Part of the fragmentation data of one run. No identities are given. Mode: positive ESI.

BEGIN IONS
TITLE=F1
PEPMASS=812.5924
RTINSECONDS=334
184.0727 13
752.5219 3
754.5408 100
794.6078 5
812.5966 50
END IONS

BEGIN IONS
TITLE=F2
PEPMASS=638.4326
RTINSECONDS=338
88.1128 8
223.0534 2
271.2019 2
335.1790 6
453.1236 7
509.1891 22
565.2472 20
619.3327 2
621.3126 100
638.4323 49
END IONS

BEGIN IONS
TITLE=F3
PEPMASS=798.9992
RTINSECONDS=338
149.0212 17
167.0338 10
184.0739 100
391.2882 67
408.3284 3
752.5130 8
780.5851 60
794.5335 4
END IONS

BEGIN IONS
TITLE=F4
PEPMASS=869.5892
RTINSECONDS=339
86.0726 7
184.0709 6
219.1729 4
615.2354 8
781.5572 4
781.6028 5
782.5254 7
782.5714 46
809.5195 6
869.5822 100
END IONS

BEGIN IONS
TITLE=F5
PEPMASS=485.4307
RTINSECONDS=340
59.0612 30
468.4269 2
485.4289 100
END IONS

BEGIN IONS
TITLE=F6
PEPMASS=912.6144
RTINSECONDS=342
184.0727 9
635.5449 2
725.5400 3
781.5579 3
836.6133 3
836.6395 2
854.5687 100
894.6161 2
895.5890 2
912.6169 39
END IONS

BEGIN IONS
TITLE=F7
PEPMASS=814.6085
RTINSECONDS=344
184.0727 12
631.4727 2
755.4667 3
756.5557 100
814.6057 28
END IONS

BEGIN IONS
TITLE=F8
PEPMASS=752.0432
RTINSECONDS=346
184.0724 17
542.4866 16
595.4687 20
666.4883 18
693.4589 11
704.5814 7
705.5629 12
719.4688 8
725.5554 100
752.0412 41
END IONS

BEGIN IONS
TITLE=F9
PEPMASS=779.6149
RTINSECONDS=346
146.9810 9
184.0721 63
574.4866 13
595.4742 12
596.4719 69
719.4726 8
720.4678 100
756.5421 10
756.5743 6
END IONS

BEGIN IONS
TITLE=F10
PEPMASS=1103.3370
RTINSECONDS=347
542.4832 10
666.5104 5
703.5873 4
705.5710 10
725.5535 84
726.5475 17
778.5424 9
778.5743 6
830.5952 6
1103.3331 100
END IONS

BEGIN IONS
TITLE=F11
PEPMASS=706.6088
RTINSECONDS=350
124.9999 2
184.0730 100
185.0760 39
186.0775 32
187.0805 4
688.5768 5
704.3297 2
END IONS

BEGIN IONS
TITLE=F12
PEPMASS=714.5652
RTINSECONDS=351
184.0739 30
502.5044 3
520.5043 2
542.4896 14
573.4886 100
599.5147 3
666.4822 28
667.4993 3
703.5750 90
704.5749 4
END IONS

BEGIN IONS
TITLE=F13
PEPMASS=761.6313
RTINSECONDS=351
184.0733 21
703.5753 100
761.6233 25
END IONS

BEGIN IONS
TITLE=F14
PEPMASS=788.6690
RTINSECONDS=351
86.0963 2
184.0724 24
599.5015 5
603.5349 2
605.5182 2
647.5010 100
703.5641 3
729.5056 2
730.5304 5
786.1249 3
END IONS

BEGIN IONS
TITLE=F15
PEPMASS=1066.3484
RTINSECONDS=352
184.0735 28
666.4506 5
666.4882 9
703.5694 100
704.5819 95
725.5576 95
726.5576 46
783.5883 5
1062.9709 4
1066.3391 67
END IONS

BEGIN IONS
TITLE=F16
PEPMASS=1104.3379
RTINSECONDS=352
184.0729 3
666.4798 16
703.5789 50
704.5858 6
725.5579 100
726.5242 14
726.5677 64
778.5236 12
1104.3235 60
1104.3529 28
END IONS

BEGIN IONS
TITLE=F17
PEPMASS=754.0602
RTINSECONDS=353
184.0718 46
542.4927 6
621.5049 6
666.4868 23
703.5731 79
706.5532 18
707.5300 13
725.5604 100
745.4672 11
754.0604 38
END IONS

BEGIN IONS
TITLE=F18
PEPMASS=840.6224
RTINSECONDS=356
184.0730 11
782.5721 100
840.6226 24
END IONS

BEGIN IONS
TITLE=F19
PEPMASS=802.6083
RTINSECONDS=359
184.0723 23
219.1745 19
220.1765 7
502.3290 2
597.4917 4
619.4679 49
743.4624 54
744.5546 100
785.5276 5
END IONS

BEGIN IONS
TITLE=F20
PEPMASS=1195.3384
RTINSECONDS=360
568.5040 3
751.5735 10
752.5794 7
754.5422 3
804.5481 17
805.5491 3
828.5356 3
830.5583 5
1164.3217 3
1195.3287 100
END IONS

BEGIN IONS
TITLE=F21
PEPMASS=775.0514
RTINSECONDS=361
184.0738 6
472.2426 2
478.3144 7
478.3436 2
502.3262 3
522.5170 2
708.4866 2
715.4708 7
717.6357 2
775.0532 100
END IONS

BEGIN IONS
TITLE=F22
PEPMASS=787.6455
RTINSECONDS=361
184.0731 29
550.3224 3
604.5008 4
646.4906 3
668.5026 3
727.5923 4
728.4772 3
729.5937 100
744.4678 3
770.5468 2
END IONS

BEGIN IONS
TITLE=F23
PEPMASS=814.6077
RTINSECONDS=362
184.0729 38
628.5363 4
629.5376 14
673.5173 6
754.5359 7
756.5521 100
796.6400 4
806.5543 3
806.5690 3
806.5871 5
END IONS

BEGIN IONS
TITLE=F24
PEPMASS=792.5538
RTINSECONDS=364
184.0735 13
587.5095 6
603.5343 36
609.4974 8
651.5142 5
733.4766 5
733.5532 8
734.5607 54
754.5363 3
792.5524 100
END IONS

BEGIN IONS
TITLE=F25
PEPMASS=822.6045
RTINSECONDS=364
184.0727 14
185.0726 1
764.5635 13
822.5988 100
END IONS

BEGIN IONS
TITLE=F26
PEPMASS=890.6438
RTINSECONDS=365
184.0745 17
613.5496 3
629.5460 3
630.5566 50
806.5645 9
807.5767 68
830.5253 2
832.5818 100
872.6514 9
890.6480 53
END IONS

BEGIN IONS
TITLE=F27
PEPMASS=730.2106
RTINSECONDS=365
124.9990 3
184.0727 100
185.0759 13
712.5837 3
END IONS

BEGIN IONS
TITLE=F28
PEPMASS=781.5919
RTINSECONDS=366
184.0735 100
185.0746 12
598.4929 12
722.4760 8
732.5510 5
733.5526 6
754.5456 7
755.5467 9
END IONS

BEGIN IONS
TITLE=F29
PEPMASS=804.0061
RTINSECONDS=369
146.9818 6
184.0732 61
185.0757 8
599.4970 10
621.4861 100
745.4750 92
758.5691 10
782.5753 60
783.5717 69
784.5765 23
END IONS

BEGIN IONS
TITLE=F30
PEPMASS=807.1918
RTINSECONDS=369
124.9997 3
184.0735 100
185.0758 12
804.9965 4
END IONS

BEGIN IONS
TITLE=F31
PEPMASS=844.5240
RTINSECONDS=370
184.0734 44
628.5267 26
628.5469 10
758.5654 15
759.5819 30
761.5736 24
785.4827 9
785.5786 44
786.5778 100
786.6106 29
END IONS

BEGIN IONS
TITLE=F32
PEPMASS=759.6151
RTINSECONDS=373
86.0977 4
124.9999 10
184.0726 100
184.8562 4
184.9616 7
185.0749 41
496.3390 3
497.3439 5
576.5058 3
757.1547 20
END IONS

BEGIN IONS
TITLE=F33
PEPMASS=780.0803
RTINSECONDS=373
146.9815 6
184.0721 37
185.0771 4
575.4984 14
597.4847 57
721.4767 76
758.5714 64
759.5735 100
760.5750 51
761.5640 3
END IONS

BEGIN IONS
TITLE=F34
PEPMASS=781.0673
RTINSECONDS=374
146.9811 16
184.0724 42
575.5025 25
597.4831 83
598.4916 39
721.4770 100
722.4825 55
759.5647 12
760.5787 17
761.5870 9
END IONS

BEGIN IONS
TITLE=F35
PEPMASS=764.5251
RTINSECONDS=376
579.5342 60
623.5031 100
764.5284 92
END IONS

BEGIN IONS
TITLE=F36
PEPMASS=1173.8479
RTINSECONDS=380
758.5687 29
759.5790 17
780.5508 26
781.5537 29
782.5570 17
784.5843 70
784.6151 19
804.5622 21
806.5663 41
1173.8396 100
END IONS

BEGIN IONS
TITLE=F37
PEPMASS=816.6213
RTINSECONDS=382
184.0723 15
675.5298 1
758.5676 100
808.5822 2
END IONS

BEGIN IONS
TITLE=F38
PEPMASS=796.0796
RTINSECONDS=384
184.0732 100
623.5049 6
624.5061 4
747.4935 9
748.4984 5
784.5817 65
785.5894 51
790.5685 3
794.0406 3
796.0721 14
END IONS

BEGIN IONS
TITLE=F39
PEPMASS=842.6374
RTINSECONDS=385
184.0735 11
784.5871 100
842.6392 23
END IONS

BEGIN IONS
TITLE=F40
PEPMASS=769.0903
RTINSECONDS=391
86.0968 1
124.9984 3
184.0730 100
185.0762 11
186.0778 4
579.5369 2
580.5401 2
627.5211 3
731.6189 2
766.1155 2
END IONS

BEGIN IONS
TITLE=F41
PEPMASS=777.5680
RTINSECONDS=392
184.0721 45
185.0728 18
186.0727 18
387.2796 21
636.5287 27
649.4108 8
649.4396 8
719.5878 100
734.5596 12
764.5499 17
END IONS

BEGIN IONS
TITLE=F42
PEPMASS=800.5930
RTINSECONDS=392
184.0728 16
742.5728 100
773.5945 1
END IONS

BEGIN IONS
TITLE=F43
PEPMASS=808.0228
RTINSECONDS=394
124.9982 2
184.0728 100
185.0768 1
623.5031 1
624.5049 4
748.4937 5
806.0071 3
END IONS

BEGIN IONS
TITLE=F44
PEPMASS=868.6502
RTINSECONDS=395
184.0728 10
768.6011 2
810.5989 100
868.6544 28
END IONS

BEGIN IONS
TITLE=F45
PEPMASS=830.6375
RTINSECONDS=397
184.0739 48
185.0777 5
647.4944 11
647.5195 4
760.5812 5
760.6006 5
771.4642 5
771.5164 16
772.5886 100
830.6277 27
END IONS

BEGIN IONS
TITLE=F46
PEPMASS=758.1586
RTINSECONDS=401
125.0002 3
184.0734 100
185.0762 8
740.6232 2
756.1755 2
END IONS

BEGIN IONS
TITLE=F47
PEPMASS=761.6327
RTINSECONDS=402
86.0978 4
125.0001 9
184.0729 100
184.9623 3
185.0755 43
496.3397 3
497.3431 4
505.3478 2
578.5226 3
759.1626 17
END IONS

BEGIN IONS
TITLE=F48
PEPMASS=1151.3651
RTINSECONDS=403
184.0735 5
599.5190 5
723.4860 9
760.5914 95
761.5795 7
761.6113 5
770.5962 3
782.5643 100
783.5870 10
1151.3699 62
END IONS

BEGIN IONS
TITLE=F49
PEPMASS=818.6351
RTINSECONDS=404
184.0729 28
760.5848 100
END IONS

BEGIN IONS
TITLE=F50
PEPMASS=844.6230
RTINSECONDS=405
184.0730 14
786.6022 100
END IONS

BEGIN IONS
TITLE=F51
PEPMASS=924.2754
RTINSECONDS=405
355.0677 31
371.0971 23
429.0894 23
445.1147 18
786.5962 26
836.6265 11
837.6150 10
842.6296 12
856.5908 10
924.2750 100
END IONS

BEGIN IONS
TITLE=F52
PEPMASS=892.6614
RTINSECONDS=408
184.0734 17
506.3526 5
608.3224 4
810.5641 6
810.6187 9
832.5367 24
832.5791 14
834.5752 42
834.6082 100
874.6735 11
END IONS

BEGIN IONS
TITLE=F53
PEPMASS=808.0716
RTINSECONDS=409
146.9819 4
184.0734 50
185.0745 5
603.5342 14
625.5174 60
749.5114 71
786.5995 69
787.6076 100
788.6077 49
808.0707 3
END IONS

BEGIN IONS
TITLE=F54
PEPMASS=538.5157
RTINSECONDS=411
236.2372 10
264.2678 60
281.0489 6
282.2804 8
283.0460 12
417.0366 7
490.4974 7
502.4960 11
520.5100 100
538.5216 16
END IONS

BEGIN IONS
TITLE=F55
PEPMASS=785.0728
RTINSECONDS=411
124.9985 3
184.0736 100
185.0767 10
760.5868 2
785.0816 4
END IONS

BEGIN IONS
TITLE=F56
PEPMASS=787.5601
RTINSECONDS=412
86.0975 4
125.0001 10
184.0730 100
184.8562 4
184.9627 6
185.0753 39
524.3717 4
525.3747 5
604.5394 3
785.0958 23
END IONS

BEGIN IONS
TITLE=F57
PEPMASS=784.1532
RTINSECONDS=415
184.0729 100
185.0762 7
END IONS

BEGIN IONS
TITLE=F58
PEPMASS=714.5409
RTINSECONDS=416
280.3007 2
293.2872 3
337.2767 40
378.2764 21
441.3247 3
551.5135 3
573.5181 10
573.5528 4
696.5358 2
714.5474 100
END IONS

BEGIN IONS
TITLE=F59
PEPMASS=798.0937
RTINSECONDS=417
86.0982 2
124.9990 3
184.0730 100
185.0745 5
749.5153 2
779.6346 2
786.6038 10
786.6318 2
787.6129 10
798.0921 5
END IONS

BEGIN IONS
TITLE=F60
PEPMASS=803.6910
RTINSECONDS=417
184.0728 82
185.0773 4
413.2663 6
604.5142 5
604.5446 6
744.5569 9
744.5974 7
745.5941 100
785.6664 9
786.6160 4
END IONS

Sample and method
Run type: pooled QC
Method: reversed-phase LC-MS QTOF positive mode
Title: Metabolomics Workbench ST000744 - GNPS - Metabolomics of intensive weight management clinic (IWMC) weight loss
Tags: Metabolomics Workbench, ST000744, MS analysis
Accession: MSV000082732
